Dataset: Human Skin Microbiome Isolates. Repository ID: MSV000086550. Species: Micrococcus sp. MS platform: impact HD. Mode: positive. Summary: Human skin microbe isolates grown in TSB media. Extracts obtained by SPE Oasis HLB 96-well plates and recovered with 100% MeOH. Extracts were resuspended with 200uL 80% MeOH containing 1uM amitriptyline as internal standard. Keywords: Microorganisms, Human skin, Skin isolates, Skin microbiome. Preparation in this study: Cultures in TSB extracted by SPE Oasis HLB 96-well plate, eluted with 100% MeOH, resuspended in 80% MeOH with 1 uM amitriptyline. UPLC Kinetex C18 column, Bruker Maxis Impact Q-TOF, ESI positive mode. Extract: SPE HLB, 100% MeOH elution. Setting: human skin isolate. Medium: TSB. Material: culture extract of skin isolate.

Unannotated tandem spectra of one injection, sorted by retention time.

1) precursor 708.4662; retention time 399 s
- Dominant (over 33%): 708.4657
- Intermediate (8 to 33%): 523.4684; 537.4901; 538.4876
- Minor (up to 8%): 123.0166; 144.0551; 166.0698; 177.0899; 194.9888; 196.9899; 198.9558; 299.2495; 313.2610; 341.2568; 524.4713; 535.4816; 539.4683; 620.9169; 705.3808; 705.4596; 706.4896

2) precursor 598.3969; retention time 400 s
- Dominant (over 33%): 598.3967
- Minor (up to 8%): 89.0316; 133.0628; 177.0899; 188.0840; 299.2472; 312.3150; 340.3491; 595.3222; 596.3251; 596.6008

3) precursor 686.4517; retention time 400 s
- Dominant (over 33%): 194.9841; 686.4505
- Intermediate (8 to 33%): 495.4372
- Minor (up to 8%): 133.0623; 144.0535; 166.0690; 207.1930; 369.2587; 387.2654; 496.4417; 511.4573; 517.4213; 683.4106; 684.4526

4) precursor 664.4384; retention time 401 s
- Dominant (over 33%): 495.4375; 664.4391
- Intermediate (8 to 33%): 283.2516; 311.2839; 496.4405
- Minor (up to 8%): 111.0887; 123.0901; 144.0557; 145.0250; 177.0901; 188.0826; 211.1877; 271.2113; 299.2458; 309.2668; 312.2882; 341.2234; 355.2357; 369.2643; 495.2625; 523.4625; 524.4767; 551.3300; 565.5043; 662.4629

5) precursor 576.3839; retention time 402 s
- Dominant (over 33%): 576.3834
- Minor (up to 8%): 89.0297; 133.0622; 137.0341; 166.0685; 177.0932; 188.0828; 556.9407; 573.4404

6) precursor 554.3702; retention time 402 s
- Dominant (over 33%): 554.3697
- Minor (up to 8%): 89.0274; 95.0545; 133.0636; 193.0678; 229.1386; 263.1227; 279.1149; 283.2517; 298.2609; 299.0521; 355.0575; 356.0620; 360.1819; 377.2034; 544.2809; 551.5032; 551.6302; 552.3059; 552.3811; 552.5046; 552.6085

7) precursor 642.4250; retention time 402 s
- Dominant (over 33%): 283.2511; 640.5875; 642.4216
- Intermediate (8 to 33%): 255.2188; 284.2579; 311.2858; 523.4706; 545.4575
- Minor (up to 8%): 81.0373; 133.0600; 144.0564; 256.2211; 312.2853; 524.4714; 546.4551; 564.4584; 640.4338

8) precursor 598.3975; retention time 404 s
- Dominant (over 33%): 598.3983
- Minor (up to 8%): 133.0572; 144.0546; 240.0702; 311.2875; 312.3127; 377.2053; 558.0195; 596.5977

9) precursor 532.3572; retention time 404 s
- Dominant (over 33%): 532.3550
- Minor (up to 8%): 133.0624; 166.0719; 225.1059; 473.3184; 495.2996; 496.3051; 530.3299

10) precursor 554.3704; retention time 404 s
- Dominant (over 33%): 554.3688
- Minor (up to 8%): 81.0381; 109.0738; 123.0168; 133.0590; 144.0522; 166.0663; 177.0939; 211.1285; 223.0421; 229.1424; 283.2504; 324.2168; 326.1904; 493.2851; 551.3923; 551.5007; 551.6284; 552.5047; 552.6083

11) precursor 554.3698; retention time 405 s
- Dominant (over 33%): 554.3701
- Intermediate (8 to 33%): 551.5029; 551.6346
- Minor (up to 8%): 95.0566; 127.1224; 211.1250; 223.0846; 229.1367; 283.2519; 326.1961; 355.0610; 551.3472; 552.2732; 552.3647; 552.5065; 552.5896; 552.6248; 552.7845

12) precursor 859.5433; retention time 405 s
- Dominant (over 33%): 859.5432
- Minor (up to 8%): 133.0607; 194.9835; 229.1496; 739.4520; 857.5446

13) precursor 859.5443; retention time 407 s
- Dominant (over 33%): 859.5430
- Minor (up to 8%): 133.0654; 184.0553; 194.9825; 198.9571; 496.4441; 739.4558; 740.4575

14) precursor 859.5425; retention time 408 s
- Dominant (over 33%): 859.5431
- Minor (up to 8%): 194.9846; 355.2385; 689.4388; 697.4828; 725.4416; 739.4479; 857.1912

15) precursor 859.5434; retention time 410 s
- Dominant (over 33%): 859.5427
- Minor (up to 8%): 184.0573; 184.8723; 194.9856; 739.4597; 856.2142; 857.1875

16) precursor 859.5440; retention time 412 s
- Dominant (over 33%): 859.5429
- Minor (up to 8%): 194.9850; 725.4327; 731.4780; 739.4464; 857.2115; 857.5304

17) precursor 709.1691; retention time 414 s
- Dominant (over 33%): 707.1697; 709.1698
- Minor (up to 8%): 537.4881

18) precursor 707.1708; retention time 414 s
- Dominant (over 33%): 194.9844; 707.1699
- Minor (up to 8%): 95.0556; 195.9892; 223.0481; 225.0289; 225.0452; 284.9989; 286.9948; 299.0493; 300.0503; 301.0493; 343.0052; 355.0602; 356.0626; 357.0588; 358.0591; 359.0225; 360.0221; 361.0206; 371.0948; 431.0844; 509.4545; 510.4580; 511.4619; 537.4890; 703.4529; 704.4572

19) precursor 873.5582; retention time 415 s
- Dominant (over 33%): 873.5593
- Minor (up to 8%): 194.9847; 509.4541; 531.4313; 703.4504; 704.4594; 707.1607; 725.4344; 739.4483; 871.5464

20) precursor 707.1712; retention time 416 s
- Dominant (over 33%): 194.9842; 707.1696
- Minor (up to 8%): 176.9723; 195.9877; 223.0478; 225.0279; 284.9975; 286.9944; 299.0492; 301.0496; 355.0606; 356.0618; 357.0581; 358.0601; 359.0211; 361.0206; 431.0871; 509.4522; 510.4574; 511.4601; 532.4362; 537.4873; 703.4538; 704.4561; 705.4670

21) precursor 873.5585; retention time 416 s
- Dominant (over 33%): 873.5590
- Minor (up to 8%): 194.9863; 509.4583; 703.4572; 704.4633; 725.4372

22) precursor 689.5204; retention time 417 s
- Dominant (over 33%): 145.0266; 194.9837; 211.1891; 285.2320; 299.2468; 355.2386; 369.2542; 373.2514; 686.4397
- Intermediate (8 to 33%): 81.0014; 84.9975; 95.0545; 96.9983; 97.0710; 109.0008; 109.0736; 111.0894; 123.0902; 127.0140; 137.1091; 212.1911; 225.2049; 356.2377; 370.2601; 387.2661; 495.4357; 521.4570; 687.4424

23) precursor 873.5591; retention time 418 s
- Dominant (over 33%): 873.5598
- Minor (up to 8%): 194.9851; 509.4547; 703.4553

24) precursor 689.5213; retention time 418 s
- Dominant (over 33%): 127.0142; 145.0268; 194.9839; 211.1889; 355.2397; 369.2548; 373.2514; 387.2655; 686.4424
- Intermediate (8 to 33%): 81.0391; 84.9978; 95.0561; 109.0016; 109.0734; 111.0896; 123.0911; 137.1078; 146.0296; 151.1248; 207.1947; 212.1907; 225.2030; 285.2300; 299.2472; 356.2419; 370.2581; 388.2735; 687.4466

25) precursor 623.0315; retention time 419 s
- Dominant (over 33%): 477.9853; 540.0040; 623.0316
- Intermediate (8 to 33%): 331.9434; 351.9512; 393.9634; 413.9706; 415.9667; 455.9825; 475.9894; 541.0064; 558.0158
- Minor (up to 8%): 125.9656; 269.9247; 287.9348; 289.9317; 290.9153; 291.9260; 329.9480; 353.9466; 373.9567; 395.9631; 457.9792

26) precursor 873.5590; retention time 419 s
- Dominant (over 33%): 873.5589
- Minor (up to 8%): 194.9837

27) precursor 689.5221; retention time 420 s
- Dominant (over 33%): 127.0136; 145.0264; 194.9843; 211.1889; 355.2391; 369.2561; 370.2589; 686.4410
- Intermediate (8 to 33%): 81.0374; 84.9980; 95.0558; 97.0720; 109.0007; 109.0740; 111.0893; 123.0910; 125.1067; 137.1083; 151.1247; 207.1932; 212.1931; 225.2059; 285.2299; 299.2476; 356.2412; 373.2511; 387.2643; 687.4434

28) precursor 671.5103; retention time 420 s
- Dominant (over 33%): 283.2518; 299.2458; 311.2834; 355.2394; 369.2550; 668.6188
- Intermediate (8 to 33%): 97.0732; 109.0008; 109.0751; 111.0876; 123.0911; 127.0141; 151.1285; 211.1900; 284.2537; 285.2284; 300.2484; 312.2879; 313.2334; 496.4395; 509.4480; 669.3336; 669.6173
- Minor (up to 8%): 81.0391; 95.0575; 225.2077; 551.4979; 592.4925

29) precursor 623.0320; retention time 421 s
- Dominant (over 33%): 477.9854; 540.0039; 623.0312
- Intermediate (8 to 33%): 331.9452; 351.9513; 393.9640; 413.9717; 415.9677; 455.9821; 475.9907; 541.0076; 558.0153
- Minor (up to 8%): 289.9314; 290.9143; 291.9276; 333.9410; 353.9476; 395.9588; 457.9781

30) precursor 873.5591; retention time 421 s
- Dominant (over 33%): 873.5593
- Minor (up to 8%): 194.9841; 509.4605; 703.4560; 704.4518; 725.4404

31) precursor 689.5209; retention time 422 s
- Dominant (over 33%): 145.0261; 194.9846; 211.1880; 355.2392; 369.2563; 686.4399
- Intermediate (8 to 33%): 84.9978; 95.0560; 97.0714; 109.0009; 109.0731; 111.0899; 123.0908; 127.0134; 137.1073; 151.1243; 207.1930; 212.1927; 225.2045; 299.2475; 356.2428; 370.2585; 373.2522; 387.2677; 495.4385; 521.4532; 687.4434
- Minor (up to 8%): 285.2319

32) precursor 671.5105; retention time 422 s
- Dominant (over 33%): 283.2521; 311.2828; 369.2568; 668.6235
- Intermediate (8 to 33%): 81.0020; 108.9998; 109.0715; 123.0912; 137.1092; 194.9836; 211.1889; 284.2537; 285.2292; 286.2367; 299.2470; 312.2872; 327.2488; 355.2394; 356.2425; 370.2594; 592.4930; 669.3298; 669.6249
- Minor (up to 8%): 201.0569; 300.2529; 496.4471; 573.4789; 669.3657

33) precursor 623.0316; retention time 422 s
- Dominant (over 33%): 477.9848; 540.0046; 558.0153; 623.0314
- Intermediate (8 to 33%): 331.9440; 351.9521; 393.9635; 413.9713; 415.9665; 455.9824; 475.9900; 541.0072
- Minor (up to 8%): 269.9243; 287.9362; 289.9303; 290.9146; 291.9276; 311.9369; 333.9393; 353.9486; 373.9579; 395.9622; 457.9790; 478.9849

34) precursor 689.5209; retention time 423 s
- Dominant (over 33%): 145.0265; 194.9835; 211.1884; 355.2392; 369.2574; 686.4411
- Intermediate (8 to 33%): 81.0386; 84.9975; 95.0558; 109.0010; 109.0729; 111.0913; 123.0903; 127.0126; 207.1956; 225.2044; 285.2276; 299.2476; 356.2444; 370.2605; 373.2504; 387.2667; 495.4411; 687.4461
- Minor (up to 8%): 137.1090; 146.0284; 212.1914; 521.4553

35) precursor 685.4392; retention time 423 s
- Dominant (over 33%): 510.4565; 685.4377
- Intermediate (8 to 33%): 145.0264; 194.9850; 211.1875; 299.2479; 355.2386; 369.2561; 511.4569
- Minor (up to 8%): 71.0524; 85.0708; 95.0564; 97.0720; 109.0004; 111.0895; 123.0904; 127.0133; 137.1083; 151.1235; 207.1928; 212.1927; 225.2056; 311.2828; 370.2581; 373.2523; 387.2659; 495.4424; 509.4573

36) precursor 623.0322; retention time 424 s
- Dominant (over 33%): 477.9852; 540.0043; 623.0322
- Intermediate (8 to 33%): 331.9448; 351.9523; 393.9641; 413.9716; 415.9672; 455.9827; 475.9909; 541.0070; 558.0161
- Minor (up to 8%): 125.9654; 269.9248; 289.9319; 290.9164; 329.9485; 333.9414; 353.9475; 373.9585; 395.9594; 457.9787

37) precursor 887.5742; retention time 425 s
- Dominant (over 33%): 887.5749
- Minor (up to 8%): 194.9846; 725.4354; 885.5490

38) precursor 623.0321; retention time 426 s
- Dominant (over 33%): 477.9853; 540.0040; 623.0317
- Intermediate (8 to 33%): 331.9437; 351.9509; 393.9637; 413.9704; 415.9669; 455.9819; 475.9896; 541.0049; 558.0156
- Minor (up to 8%): 269.9236; 287.9352; 289.9315; 353.9467; 411.9733; 457.9794

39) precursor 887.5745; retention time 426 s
- Dominant (over 33%): 887.5748
- Minor (up to 8%): 388.2702; 571.3040

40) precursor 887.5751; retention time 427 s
- Dominant (over 33%): 887.5744

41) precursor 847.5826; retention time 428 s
- Dominant (over 33%): 299.2466; 369.2551
- Intermediate (8 to 33%): 109.0013; 127.0127; 183.0446; 225.2053; 297.2317; 300.2506; 327.2430; 370.2597; 387.2669
- Minor (up to 8%): 81.0002; 84.9976; 95.0564; 96.9990; 97.0703; 99.0149; 103.0104; 109.0738; 137.1089; 145.0244; 201.0571; 207.1925; 261.2327; 407.2720; 425.2888; 523.4692; 685.5273

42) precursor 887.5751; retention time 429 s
- Dominant (over 33%): 887.5746
- Minor (up to 8%): 194.9855; 369.2553; 725.5224

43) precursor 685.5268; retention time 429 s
- Dominant (over 33%): 299.2474; 369.2569; 510.4557
- Intermediate (8 to 33%): 83.0541; 95.0543; 97.0724; 109.0008; 109.0743; 111.0895; 123.0910; 127.0142; 137.1087; 138.1116; 194.9831; 201.0549; 225.2043; 285.2311; 300.2498; 311.2821; 327.2436; 370.2630; 509.4529; 511.4603; 683.6439
- Minor (up to 8%): 207.1922; 211.1896; 226.2089; 683.4220

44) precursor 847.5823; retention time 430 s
- Dominant (over 33%): 299.2467; 369.2570
- Intermediate (8 to 33%): 95.0584; 108.9998; 111.0889; 127.0140; 171.0436; 183.0465; 201.0598; 297.2277; 300.2519; 327.2467; 370.2595; 407.2679; 845.5988
- Minor (up to 8%): 84.9968; 103.0123; 109.0726; 123.0918; 137.1091; 138.1132; 184.0551; 225.2038; 317.2555; 383.2662; 387.2632; 425.2839; 524.4697

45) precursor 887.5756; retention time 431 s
- Dominant (over 33%): 887.5757
- Minor (up to 8%): 194.9856

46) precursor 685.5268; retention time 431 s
- Dominant (over 33%): 299.2471; 369.2566; 510.4565
- Intermediate (8 to 33%): 81.0014; 81.0391; 95.0552; 97.0724; 109.0005; 109.0719; 111.0909; 123.0919; 125.1058; 137.1111; 171.0441; 194.9854; 201.0594; 207.1929; 225.2060; 297.2299; 297.2712; 300.2510; 311.2830; 327.2414; 355.2382; 370.2621; 509.4563; 511.4643; 685.5201

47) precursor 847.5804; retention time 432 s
- Dominant (over 33%): 299.2466; 369.2554
- Intermediate (8 to 33%): 109.0011; 127.0139; 183.0451; 297.2303; 300.2497; 327.2418; 370.2555; 845.6105
- Minor (up to 8%): 95.0565; 96.9993; 97.0714; 123.0891; 137.0352; 145.0256; 201.0613; 207.1915; 225.2049; 261.2316; 311.2481; 313.2650; 387.2654; 388.2729; 407.2764; 523.4739; 685.5268; 847.5927

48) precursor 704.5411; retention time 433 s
- Dominant (over 33%): 194.9843
- Intermediate (8 to 33%): 145.0258; 369.2546; 509.4534
- Minor (up to 8%): 84.9971; 95.0560; 109.0729; 111.0890; 127.0141; 137.1080; 151.1253; 225.2038; 299.2482; 387.2668; 510.4597; 531.4382

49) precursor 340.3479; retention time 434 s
- Dominant (over 33%): 340.3480
- Intermediate (8 to 33%): 102.0621
- Minor (up to 8%): 83.0567; 88.0439; 95.0574; 97.0341; 100.0453; 134.0776; 139.0874; 256.2484; 257.2496; 338.2711; 338.3330

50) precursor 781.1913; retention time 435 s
- Dominant (over 33%): 781.1902
- Intermediate (8 to 33%): 355.0620; 356.0636; 357.0591
- Minor (up to 8%): 124.0630; 149.0232; 223.0471; 224.0462; 225.0273; 285.0036; 285.9993; 286.9951; 299.0519; 300.0522; 301.0486; 341.0080; 359.0191; 360.0231; 361.0183; 362.0195; 371.0935; 372.0956; 373.0877; 429.0831; 430.0840; 431.0828; 523.4696; 725.4351

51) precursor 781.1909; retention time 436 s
- Dominant (over 33%): 781.1893
- Intermediate (8 to 33%): 299.0503; 355.0618; 356.0613; 357.0598; 361.0198
- Minor (up to 8%): 149.0225; 223.0463; 224.0467; 225.0448; 281.0372; 282.0401; 284.9973; 286.9964; 300.0514; 301.0490; 358.0603; 359.0227; 360.0227; 371.0935; 372.0964; 373.0898; 429.0836; 430.0821; 431.0804; 447.1239; 523.4708; 725.4358
